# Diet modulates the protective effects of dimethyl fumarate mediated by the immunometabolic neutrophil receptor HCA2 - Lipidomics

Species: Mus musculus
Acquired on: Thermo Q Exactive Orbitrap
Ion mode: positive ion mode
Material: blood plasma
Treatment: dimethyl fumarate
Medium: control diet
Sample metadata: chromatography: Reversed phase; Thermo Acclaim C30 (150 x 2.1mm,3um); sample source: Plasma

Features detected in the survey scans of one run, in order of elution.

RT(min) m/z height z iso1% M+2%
1.93 766.200 5.9e5 1 38 -
1.93 318.238 4.7e5 1 26 -
1.93 415.201 2.7e5 - - -
1.93 660.349 2.1e5 1 33 -
1.93 901.077 2.0e5 - - -
1.93 665.303 1.9e5 1 43 -
1.95 335.217 2.6e6 1 20 2
1.95 351.190 1.5e6 1 21 6
1.95 381.258 3.2e5 - - -
1.95 413.284 3.0e5 - - -
1.95 466.289 2.0e5 - - -
1.99 439.275 3.1e6 1 28 -
1.99 768.197 9.7e5 1 36 61
1.99 679.434 5.0e5 - - -
1.99 396.308 2.5e5 - - -
1.99 772.191 2.3e5 - - -
2.01 414.318 1.9e5 - - -
2.06 492.306 1.2e6 1 27 -
2.06 940.371 1.9e5 1 56 98
2.08 293.209 2.7e5 - - -
2.08 514.288 2.6e5 - - -
2.08 737.305 2.5e5 - - -
2.08 893.546 2.0e5 - - -
2.08 321.239 1.9e5 - - -
2.11 305.245 6.9e5 - - -
2.11 716.376 4.5e5 1 48 -
2.11 536.332 3.4e5 - - -
2.11 721.330 2.9e5 1 52 -
2.11 756.952 2.0e5 - - -
2.14 862.203 3.0e5 1 62 75
2.14 860.201 3.0e5 - - -
2.17 564.303 6.8e6 1 30 -
2.17 588.303 4.4e5 - - -
2.17 821.511 2.5e5 - - -
2.17 745.471 2.2e5 - - -
2.17 979.600 2.1e5 - - -
2.17 694.443 2.0e5 - - -
2.17 521.204 2.0e5 - - -
2.20 455.270 7.4e6 1 28 5
2.20 505.230 2.2e6 1 24 -
2.20 580.277 2.1e6 1 30 -
2.20 372.309 1.5e6 - - -
2.20 394.329 1.3e6 1 21 -
2.20 524.311 9.1e5 1 32 -
2.20 788.992 3.3e5 - - -
2.20 837.020 3.3e5 - - -
2.20 909.303 3.0e5 - - -
2.20 891.548 3.0e5 - - -
2.20 755.974 2.7e5 - - -
2.20 857.051 2.6e5 - - -
2.20 933.573 2.0e5 - - -
2.20 836.513 2.0e5 - - -
2.23 919.571 5.3e5 - - -
2.23 958.091 5.0e5 - - -
2.23 347.015 4.4e5 - - -
2.23 383.202 3.8e5 - - -
2.23 781.487 3.6e5 - - -
2.23 766.980 3.5e5 - - -
2.23 777.483 3.0e5 2 78 -
2.23 972.599 3.0e5 - - -
2.23 946.328 3.0e5 - - -
2.23 905.230 2.6e5 3 97 -
2.23 868.869 2.4e5 - - -
2.27 540.303 7.3e6 1 30 -
2.27 556.277 1.9e6 1 31 11
2.27 500.311 1.6e6 - - -
2.27 530.321 5.4e5 - - -
2.27 914.315 5.4e5 - - -
2.27 859.283 4.7e5 2 97 -
2.27 935.573 4.2e5 2 97 -
2.27 831.854 2.6e5 - - -
2.31 490.288 3.6e6 1 25 -
2.31 481.230 2.5e6 1 29 -
2.31 739.493 1.8e6 - - -
2.31 450.295 1.1e6 - - -
2.31 471.265 1.0e6 - - -
2.31 431.214 1.0e6 - - -
2.31 506.261 9.2e5 - - -
2.31 796.499 6.6e5 - - -
2.31 875.211 6.5e5 3 80 -
2.31 936.833 4.8e5 - - -
2.31 837.523 4.0e5 - - -
2.31 924.566 3.9e5 - - -
2.31 665.263 3.5e5 - - -
2.31 476.274 3.3e5 - - -
2.31 480.306 3.3e5 - - -
2.31 1001.616 3.3e5 - - -
2.31 846.528 3.2e5 - - -
2.31 810.754 3.2e5 - - -
2.31 992.945 2.0e5 - - -
2.34 603.289 1.4e6 - - -
2.34 506.321 1.3e6 - - -
2.34 621.300 1.2e6 - - -
2.34 398.324 1.1e6 - - -
2.34 1057.615 8.8e5 - - -
2.34 643.282 5.9e5 - - -
2.34 678.930 4.5e5 - - -
2.34 723.460 4.2e5 - - -
2.38 516.303 8.4e6 1 26 -
2.38 606.292 8.4e6 1 30 -
2.38 531.245 6.3e6 - - -
2.38 532.277 2.2e6 - - -
2.38 913.566 8.1e5 2 60 -
2.42 1157.647 9.6e6 - - -
2.42 550.326 6.8e6 - - -
2.42 1083.633 6.3e6 1 81 -
2.42 457.230 2.5e6 - - -
2.42 854.865 1.9e6 3 145 -
2.42 884.217 1.6e6 - - -
2.42 870.795 1.5e6 - - -
2.42 914.571 1.3e6 - - -
2.42 755.470 1.2e6 - - -
2.42 1011.635 1.1e6 - - -
2.46 1133.648 8.2e6 1 77 -
2.46 1035.634 4.8e6 1 75 -
2.46 476.311 3.5e6 - - -
2.46 840.192 1.6e6 - - -
2.46 928.243 1.5e6 - - -
2.51 512.332 9.6e6 - - -
2.51 507.246 4.3e6 - - -
2.51 582.292 4.0e6 - - -
2.56 1604.978 5.5e6 1 143 85
2.56 1101.623 2.5e6 - - -
2.64 502.289 5.1e6 - - -
2.64 881.801 2.5e6 - - -
2.69 1063.155 4.4e6 - - -
2.69 1558.995 4.3e6 1 124 -
2.69 947.840 2.8e6 - - -
2.71 1580.978 1.1e7 1 91 64
2.71 1001.652 7.1e6 1 51 -
2.71 1077.621 5.4e6 1 83 -
2.71 1090.682 5.3e6 - - -
2.71 1321.814 5.0e6 1 106 -
2.71 1023.634 2.0e6 - - -
2.74 478.290 9.5e6 - - -
2.74 558.292 7.3e6 1 28 -
2.74 974.599 6.7e6 - - -
2.74 399.207 2.6e6 - - -
2.74 1051.157 2.4e6 - - -
2.74 1075.664 2.0e6 - - -
2.79 822.518 2.0e6 - - -
2.79 811.008 1.7e6 - - -
2.79 1111.021 1.3e6 - - -
2.83 734.213 4.3e6 - - -
2.83 972.605 3.2e6 - - -
2.83 905.232 1.6e6 - - -
2.87 767.485 4.6e6 1 29 -
2.87 745.219 4.2e6 1 29 -
2.87 712.200 3.8e6 - - -
2.87 767.234 3.2e6 2 72 -
2.87 789.246 3.0e6 - - -
2.87 800.503 2.8e6 - - -
2.87 745.471 2.7e6 - - -
2.87 701.193 2.2e6 - - -
2.87 959.942 2.0e6 - - -
2.87 679.181 1.9e6 - - -
2.87 659.426 1.7e6 - - -
2.87 811.258 1.6e6 - - -
2.87 689.112 1.5e6 - - -
2.92 913.905 7.6e6 3 208 -
2.92 884.554 7.1e6 3 158 -
2.92 1091.693 4.8e6 - - -
2.92 973.275 4.5e6 - - -
2.92 734.464 4.4e6 - - -
2.92 528.341 4.2e6 - - -
2.92 400.339 4.2e6 - - -
2.92 778.239 4.1e6 2 49 -
2.92 756.226 3.7e6 - - -
2.92 723.458 3.5e6 - - -
2.92 777.988 3.2e6 2 102 -
2.92 959.270 2.9e6 - - -
2.92 973.946 2.6e6 - - -
2.92 700.943 2.5e6 - - -
2.92 987.279 2.5e6 1 72 -
2.92 800.253 2.2e6 - - -
2.92 879.548 2.0e6 - - -
2.92 1001.955 2.0e6 - - -
2.92 688.443 1.9e6 - - -
2.92 988.620 1.8e6 3 139 -
2.92 1016.965 1.6e6 - - -
2.92 958.110 1.6e6 - - -
2.92 861.542 1.5e6 - - -
2.92 779.747 1.5e6 - - -
2.92 948.587 1.5e6 - - -
2.92 592.333 1.3e6 - - -
2.97 899.229 1.0e7 3 136 -
2.97 928.580 7.6e6 3 132 -
2.97 869.879 6.9e6 3 149 -
2.97 534.292 5.3e6 1 35 -
2.97 723.207 3.2e6 2 65 -
2.97 766.982 3.0e6 - - -
2.97 733.962 2.7e6 1 61 -
2.97 712.451 2.7e6 2 69 -
2.97 735.220 1.9e6 - - -
2.97 957.606 1.8e6 3 225 -
2.97 1082.635 1.6e6 - - -
2.97 615.066 1.1e6 - - -
3.02 855.203 9.8e6 3 103 -
3.02 459.245 9.0e6 1 23 -
3.02 840.529 8.0e6 3 101 -
3.02 943.255 7.1e6 3 126 -
3.02 825.853 5.7e6 3 159 -
3.02 796.837 5.6e6 - - -
3.02 1014.150 5.6e6 - - -
3.02 891.570 3.6e6 - - -
3.02 797.170 3.5e6 - - -
3.02 870.059 3.4e6 - - -
3.02 871.891 3.0e6 - - -
3.02 864.205 2.9e6 3 82 -
3.02 914.085 2.9e6 - - -
3.02 945.602 2.8e6 - - -
3.02 835.188 2.7e6 - - -
3.02 644.752 1.8e6 - - -
3.07 1029.621 4.4e6 1 73 -
3.07 744.969 3.7e6 - - -
3.07 826.034 1.9e6 - - -
3.07 313.271 1.8e6 - - -
3.07 804.021 1.6e6 - - -
3.12 1509.478 8.2e6 2 217 -
3.12 1261.314 5.9e6 2 167 -
3.12 856.544 3.3e6 3 119 -
3.16 1522.991 2.7e6 - - -
3.20 572.367 8.2e6 1 38 -
3.20 1534.992 7.5e6 1 103 -
3.20 811.177 5.6e6 3 94 -
3.20 767.151 2.4e6 - - -
3.20 781.827 2.2e6 3 109 -
3.20 820.511 2.0e6 - - -
3.24 454.290 1.0e7 - - -
3.24 511.385 4.4e6 - - -
3.24 1055.633 2.1e6 - - -
3.28 1561.008 6.4e6 - - -
3.28 1048.173 1.5e6 - - -
3.28 1107.651 1.4e6 - - -
3.32 485.260 1.1e7 1 26 -
3.32 551.377 6.2e6 1 39 -
3.32 1081.651 2.6e6 - - -
3.32 1133.664 1.9e6 - - -
3.32 651.093 1.5e6 3 99 -
3.35 487.349 6.1e6 1 26 -
3.35 1002.643 5.2e6 2 111 -
3.35 560.308 4.8e6 1 28 -
3.35 747.816 4.5e6 3 108 -
3.35 1090.694 3.4e6 - - -
3.35 636.752 3.2e6 - - -
3.35 762.491 2.9e6 3 89 -
3.35 492.304 2.0e6 - - -
3.35 923.595 1.9e6 1 60 -
3.35 1031.698 1.8e6 - - -
3.35 777.502 1.7e6 - - -
3.35 1046.664 1.4e6 2 189 -
3.35 339.287 8.4e5 - - -
3.41 689.115 1.0e7 3 139 -
3.41 540.362 1.0e7 1 35 -
3.41 703.791 9.2e6 3 112 -
3.41 980.630 7.0e6 2 115 -
3.41 718.466 6.7e6 3 105 -
3.41 733.141 5.3e6 3 119 -
3.41 480.305 4.6e6 1 40 -
3.41 848.508 3.7e6 2 85 -
3.41 1024.658 3.6e6 2 107 -
3.41 879.570 2.5e6 2 109 -
3.41 892.535 2.4e6 2 86 -
3.41 622.076 2.2e6 - - -
3.41 901.584 2.0e6 2 114 -
3.41 562.344 2.0e6 - - -
3.41 862.008 1.9e6 2 79 -
3.41 1053.673 1.7e6 - - -
3.41 592.391 1.6e6 - - -
3.41 928.590 1.6e6 - - -
3.41 839.996 1.6e6 2 117 -
3.41 946.111 1.6e6 - - -
3.41 607.066 1.2e6 - - -
3.41 937.061 1.1e6 - - -
3.41 639.749 7.4e5 - - -
3.45 958.617 8.9e6 2 102 -
3.45 826.495 3.2e6 2 67 -
3.45 835.545 3.1e6 2 79 -
3.45 857.557 2.6e6 2 95 -
3.45 870.521 2.6e6 2 105 -
3.45 817.981 2.2e6 2 112 -
3.45 773.956 1.8e6 1 54 -
3.45 906.079 1.6e6 2 109 -
3.45 598.382 8.4e5 - - -
3.45 502.324 7.3e5 - - -
3.45 850.013 6.7e5 - - -
3.45 578.050 6.1e5 - - -
3.50 480.341 6.3e6 1 19 -
3.50 570.349 5.3e6 1 36 -
3.50 804.483 3.2e6 2 78 -
3.50 795.969 2.9e6 2 63 -
3.50 884.064 2.3e6 1 29 -
3.50 813.531 2.1e6 2 107 -
3.50 352.318 1.8e6 - - -
3.50 374.300 1.8e6 - - -
3.50 782.469 1.7e6 2 74 -
3.50 791.518 1.6e6 2 98 -
3.50 760.457 1.2e6 2 100 -
3.50 511.276 1.0e6 - - -
3.50 624.739 8.4e5 - - -
3.50 784.573 6.8e5 - - -
3.50 972.116 5.6e5 2 159 -
3.50 885.565 5.2e5 - - -
3.50 568.335 4.3e5 - - -
3.54 601.063 8.5e6 3 86 -
3.54 679.413 1.5e6 - - -
3.54 695.387 1.1e6 - - -
3.54 747.493 8.9e5 - - -
3.54 912.576 7.3e5 - - -
3.54 729.930 6.6e5 2 85 -
3.54 389.970 3.7e5 - - -
3.59 586.388 4.4e6 3 112 -
3.59 818.026 4.3e6 2 64 -
3.59 840.038 3.5e6 1 45 -
3.59 862.051 2.7e6 2 93 -
3.59 571.713 2.2e6 3 94 -
3.59 445.266 1.9e6 1 21 -
3.59 751.944 1.6e6 2 95 -
3.59 309.276 1.5e6 1 17 -
3.59 751.986 1.5e6 2 81 -
3.59 769.505 1.1e6 2 91 -
3.59 1282.749 7.3e5 - - -
3.59 851.530 4.2e5 - - -
3.59 1111.501 3.5e5 - - -
3.59 346.007 3.4e5 - - -
3.59 846.538 3.1e5 - - -
3.63 760.500 6.9e6 2 82 -
3.63 473.261 4.8e6 1 20 -
3.63 773.999 2.6e6 2 72 -
3.63 796.012 2.5e6 1 55 -
3.63 492.341 2.0e6 1 25 -
3.63 548.309 1.7e6 - - -
3.63 1125.518 1.1e6 - - -
3.63 1194.698 1.0e6 1 69 -
3.63 1238.723 8.9e5 1 62 -
3.63 438.295 8.5e5 - - -
3.63 1150.670 8.4e5 1 66 -
3.63 557.038 8.2e5 3 99 -
3.63 600.321 6.5e5 - - -
3.63 877.335 5.1e5 - - -
3.63 580.712 3.9e5 - - -
3.63 632.166 3.3e5 - - -
3.63 586.305 2.8e5 - - -
3.67 738.488 3.7e6 2 83 -
3.67 729.975 6.8e5 2 52 -
3.73 616.173 9.6e6 1 41 9
3.73 716.475 2.2e6 2 75 -
3.73 530.355 2.1e6 - - -
3.73 558.349 1.9e6 1 27 -
3.73 694.462 1.3e6 2 66 -
3.73 676.230 1.2e6 1 49 -
3.73 614.178 6.0e5 - - -
3.73 1106.646 4.3e5 - - -
3.73 914.911 3.4e5 - - -
3.77 536.368 8.1e6 1 31 -
3.77 554.172 6.8e6 1 50 30
3.77 371.099 6.0e6 1 26 -
3.77 355.067 3.2e6 - - -
3.77 672.448 6.8e5 - - -
3.77 900.237 3.3e5 3 143 -
3.81 428.371 2.3e6 - - -
3.81 574.384 7.7e5 - - -
3.81 871.220 6.1e5 - - -
3.85 1139.534 3.7e6 1 49 -
3.85 1041.679 1.7e6 1 74 -
3.85 1205.683 1.4e6 - - -
3.85 1154.686 1.3e6 - - -
3.85 615.340 1.2e6 - - -
3.85 991.521 9.3e5 - - -
3.85 847.544 2.7e5 - - -
3.89 650.435 4.0e6 1 42 -
3.89 672.417 9.4e5 - - -
3.89 549.358 7.0e5 - - -
3.91 563.327 2.5e6 - - -
3.91 600.399 1.9e6 - - -
3.94 1137.697 9.6e6 1 58 20
3.94 1103.704 3.3e6 2 121 -
3.94 1127.666 1.1e6 - - -
3.97 1365.384 3.5e6 2 104 -
3.97 1058.719 2.8e6 2 94 -
3.97 1661.059 1.5e6 - - -
3.97 842.023 1.1e6 - - -
4.00 1571.089 8.6e6 1 81 -
4.00 1085.683 5.0e6 1 60 29
4.00 1596.081 4.4e6 - - -
4.00 1019.698 2.3e6 - - -
4.00 341.302 2.1e6 - - -
4.05 1067.697 1.6e6 - - -
4.08 1095.727 5.4e6 - - -
4.08 808.030 4.2e6 2 114 -
4.08 1005.681 3.7e6 1 50 -
4.08 282.277 1.8e6 - - -
4.11 562.323 9.7e6 - - -
4.11 827.546 1.3e6 - - -
4.11 504.302 1.1e6 - - -
4.15 572.365 7.3e6 1 25 -
4.15 614.337 4.4e6 1 28 -
4.15 513.293 1.1e6 - - -
4.15 869.368 6.2e5 - - -
4.15 564.323 5.6e5 - - -
